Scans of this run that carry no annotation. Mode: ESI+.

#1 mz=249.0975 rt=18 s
(249.097;11); (191.077;9); (178.060;10); (175.121;4); (137.049;6); (136.047;100); (135.003;14); (132.076;4); (118.084;11); (114.066;30)

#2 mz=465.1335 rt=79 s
(372.042;6); (246.057;5); (245.063;11); (244.060;100); (235.119;17); (120.081;4)

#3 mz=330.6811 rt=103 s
(262.139;8); (188.068;8); (171.113;4); (162.022;3); (150.061;10); (149.059;100); (146.062;3); (130.085;3); (130.068;3); (105.034;29)

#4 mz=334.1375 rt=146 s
(188.071;20); (159.089;3); (158.117;6); (150.061;10); (149.059;100); (146.058;8); (130.049;6); (106.037;3); (105.033;26)

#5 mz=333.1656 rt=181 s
(159.119;9); (158.117;62); (150.063;11); (149.059;100); (148.059;14); (129.100;10); (105.033;28); (102.056;9); (86.095;17); (84.047;7)

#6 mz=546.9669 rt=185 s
(505.275;16); (448.247;14); (408.224;30); (364.203;18); (337.187;62); (266.149;22); (240.134;25); (226.154;15); (169.097;100); (141.101;73)

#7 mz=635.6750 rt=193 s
(630.340;20); (505.271;65); (448.243;24); (364.199;25); (338.187;18); (337.182;98); (309.188;16); (266.147;39); (169.094;100); (141.100;75)

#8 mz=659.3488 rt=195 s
(576.302;32); (505.266;34); (448.239;28); (408.217;27); (364.196;20); (337.181;85); (266.144;30); (240.130;32); (169.093;100); (141.099;66)

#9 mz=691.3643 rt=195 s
(691.367;71); (572.302;24); (571.803;28); (505.267;28); (470.253;85); (337.180;67); (266.144;26); (240.129;43); (169.094;100); (141.099;84)

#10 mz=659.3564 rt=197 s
(576.310;34); (532.292;24); (505.273;33); (448.244;30); (408.219;27); (337.184;88); (266.149;37); (240.131;31); (169.096;100); (141.101;72)

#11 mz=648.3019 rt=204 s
(463.196;26); (446.188;21); (445.186;100); (391.175;16); (373.166;8); (350.112;9); (332.102;10); (278.091;29); (260.079;11); (250.096;5)

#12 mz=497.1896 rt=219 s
(261.091;12); (260.089;100); (227.102;4); (226.155;5); (192.101;4); (169.132;5); (142.061;4); (129.102;10); (120.080;3); (113.021;3)

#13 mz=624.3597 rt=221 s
(622.028;100); (558.016;3); (540.006;11); (477.990;4)

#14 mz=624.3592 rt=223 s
(622.028;100); (558.018;4); (540.005;11); (477.989;5)

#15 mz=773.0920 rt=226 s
(773.088;68); (744.401;33); (576.313;28); (534.798;42); (505.278;30); (408.223;36); (337.187;96); (240.134;40); (169.096;100); (141.101;64)

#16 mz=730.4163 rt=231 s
(611.836;31); (572.660;26); (451.302;26); (373.207;59); (296.195;36); (227.102;38); (199.107;25); (197.128;100); (169.132;62); (129.102;25)

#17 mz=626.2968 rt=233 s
(624.031;23); (623.031;100); (622.023;6); (541.008;10); (484.243;9); (245.112;11); (227.102;13); (226.154;10); (199.105;7); (129.101;24)

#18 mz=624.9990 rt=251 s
(623.032;15); (622.029;100); (558.016;3); (540.005;10); (477.987;4)

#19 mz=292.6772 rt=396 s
(241.094;8); (211.081;9); (198.090;4); (187.082;12); (171.057;9); (170.056;100); (150.066;6); (144.077;20); (126.066;3); (124.049;30)

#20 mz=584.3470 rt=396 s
(584.347;43); (568.326;17); (567.320;45); (537.308;17); (327.234;20); (315.076;12); (294.279;20); (252.270;25); (241.094;34); (170.056;100)

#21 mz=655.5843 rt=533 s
(341.300;4); (340.291;36); (339.287;100); (337.108;16)

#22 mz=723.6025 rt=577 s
(723.601;100); (720.590;9); (583.509;6); (364.262;11); (362.277;8); (361.273;52); (279.268;6); (266.283;6); (185.075;9); (184.073;97)

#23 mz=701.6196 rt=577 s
(699.975;6); (698.976;5); (698.460;7); (666.594;10); (665.593;15); (402.351;7); (401.352;33); (385.327;18); (384.326;45); (184.074;100)

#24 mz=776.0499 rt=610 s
(773.619;4); (772.628;4); (387.290;10); (337.274;3); (185.077;10); (184.073;100)

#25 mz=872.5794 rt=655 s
(872.577;100); (870.586;3); (870.098;3); (823.540;4); (707.459;4); (475.293;4); (417.244;4); (305.980;5); (258.165;4); (190.899;4)

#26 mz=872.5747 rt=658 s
(872.575;100); (707.450;3); (650.411;3); (649.409;4); (591.371;4); (533.334;4); (417.244;4); (305.974;2); (200.120;3); (190.902;4)

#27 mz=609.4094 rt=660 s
(609.409;100); (505.345;5); (280.261;4); (203.049;5)

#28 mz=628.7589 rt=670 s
(628.759;100); (136.047;8)

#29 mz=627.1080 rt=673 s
(624.371;19); (624.034;100); (621.421;22); (542.018;21); (505.337;19); (447.291;33); (389.249;19); (351.219;19); (342.728;17); (117.091;25)

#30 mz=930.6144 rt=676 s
(930.618;100); (928.643;4); (928.133;5); (765.507;3); (707.452;5); (649.412;6); (591.369;5); (533.327;5); (475.285;6); (157.107;3)

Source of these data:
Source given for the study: food metagenome
Acquired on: maXis
Study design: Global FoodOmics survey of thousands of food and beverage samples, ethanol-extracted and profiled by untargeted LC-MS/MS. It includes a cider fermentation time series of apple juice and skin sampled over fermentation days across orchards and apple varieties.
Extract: ethanol-water
Method: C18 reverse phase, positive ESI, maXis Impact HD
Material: food
Study: GFOP - Food - Plate1-26;28
